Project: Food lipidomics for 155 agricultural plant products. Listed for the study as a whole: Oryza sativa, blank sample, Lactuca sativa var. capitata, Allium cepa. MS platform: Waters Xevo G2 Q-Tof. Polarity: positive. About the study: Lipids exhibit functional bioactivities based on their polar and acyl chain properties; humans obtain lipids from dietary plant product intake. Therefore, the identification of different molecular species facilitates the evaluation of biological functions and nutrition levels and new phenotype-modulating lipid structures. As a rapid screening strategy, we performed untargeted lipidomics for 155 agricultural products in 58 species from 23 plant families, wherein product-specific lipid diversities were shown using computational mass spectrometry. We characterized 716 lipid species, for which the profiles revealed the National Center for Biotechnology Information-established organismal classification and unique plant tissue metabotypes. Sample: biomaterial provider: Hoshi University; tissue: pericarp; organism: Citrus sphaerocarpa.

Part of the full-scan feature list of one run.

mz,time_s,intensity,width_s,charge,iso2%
812.665,313,1.2e3,2,-,-
802.611,313,8.6e2,8,-,-
817.679,313,5.9e2,9,-,-
771.628,313,4.0e2,4,-,-
735.581,313,3.7e2,13,-,-
943.605,313,3.1e2,5,-,-
728.613,313,1.3e3,10,-,-
760.601,313,7.8e2,7,-,-
943.733,313,6.5e2,6,-,-
945.729,313,6.5e2,2,-,-
151.123,313,3.3e2,13,-,-
1010.798,313,3.2e2,6,-,-
655.561,314,1.3e3,6,-,-
365.284,314,1.0e3,12,-,-
784.625,314,1.0e3,7,-,-
391.284,314,1.0e3,28,-,-
920.736,314,9.7e2,7,-,-
919.732,314,6.7e2,6,-,-
780.554,314,6.0e2,15,-,-
605.524,314,4.3e2,3,-,-
782.577,314,1.3e3,2,-,-
714.600,314,1.1e3,8,-,-
655.550,314,9.5e2,7,-,-
425.341,314,8.4e2,9,-,-
816.624,314,6.1e2,4,-,-
744.618,314,5.9e2,5,-,-
968.807,314,5.6e2,3,-,-
688.482,314,5.5e2,16,-,-
397.345,314,5.5e2,10,-,-
1156.936,314,3.6e2,6,-,-
720.606,314,3.2e2,5,-,-
972.717,314,1.4e3,4,-,-
654.625,314,1.0e3,7,-,-
800.618,314,9.6e2,5,1,-
893.546,314,6.3e2,4,-,-
785.592,314,5.1e2,6,-,-
692.513,314,4.9e2,8,-,-
691.563,314,4.7e2,6,1,-
757.546,314,4.0e2,14,-,-
826.644,314,3.8e2,5,-,-
647.530,314,3.5e2,4,-,-
767.657,314,3.5e2,7,-,-
638.572,315,8.4e2,6,-,-
705.548,315,8.3e2,8,-,-
846.616,315,7.5e2,10,-,-
1385.150,315,7.3e2,3,-,-
771.632,315,5.9e2,6,-,-
778.540,315,4.6e2,20,-,-
953.751,315,3.3e2,7,-,-
437.339,316,1.3e3,15,1,-
525.465,316,1.3e3,7,-,-
1000.736,316,1.1e3,7,-,-
1383.156,316,1.1e3,8,-,-
729.617,316,6.8e2,10,1,-
721.563,316,4.9e2,13,-,-
960.797,316,4.7e2,4,-,-
620.539,316,4.2e2,5,-,-
712.505,316,3.8e2,5,-,-
937.746,316,3.4e2,6,-,-
683.646,317,1.4e3,6,-,-
619.520,317,1.0e3,5,-,-
438.352,317,7.6e2,6,-,-
867.683,317,7.5e2,6,-,-
729.633,317,7.2e2,7,-,-
816.673,317,6.2e2,6,-,-
882.637,317,3.8e2,5,-,-
421.348,317,3.7e2,5,-,-
657.562,318,1.2e3,4,-,-
974.721,318,1.0e3,6,1,-
782.568,318,9.2e2,4,-,-
171.149,318,6.0e2,12,-,-
183.151,318,4.5e2,5,-,-
455.345,318,4.4e2,6,-,-
440.368,318,4.0e2,5,-,-
439.357,318,1.2e3,7,-,-
896.716,318,6.3e2,5,-,-
170.132,318,6.1e2,15,-,-
365.276,318,5.8e2,6,-,-
652.586,318,4.8e2,4,-,-
736.599,318,4.2e2,3,-,-
589.520,319,8.2e2,5,1,-
552.431,319,5.2e2,10,-,-
1002.798,319,4.1e2,6,-,-
1018.784,319,3.5e2,7,-,-
301.217,319,3.1e2,11,-,-
716.519,320,8.6e2,11,-,-
741.598,320,8.6e2,4,-,-
327.290,320,7.8e2,3,-,-
691.508,320,5.9e2,10,-,-
684.602,320,4.7e2,7,-,-
1044.827,320,7.4e2,11,-,-
673.474,320,4.2e2,9,-,-
575.506,320,3.2e2,9,-,-
711.607,320,5.0e2,6,-,-
1045.868,320,3.6e2,6,-,-
919.728,320,3.5e2,3,-,-
998.802,321,9.9e2,8,1,-
955.785,321,8.7e2,4,-,-
656.624,321,8.6e2,6,-,-
852.670,321,7.6e2,6,1,-
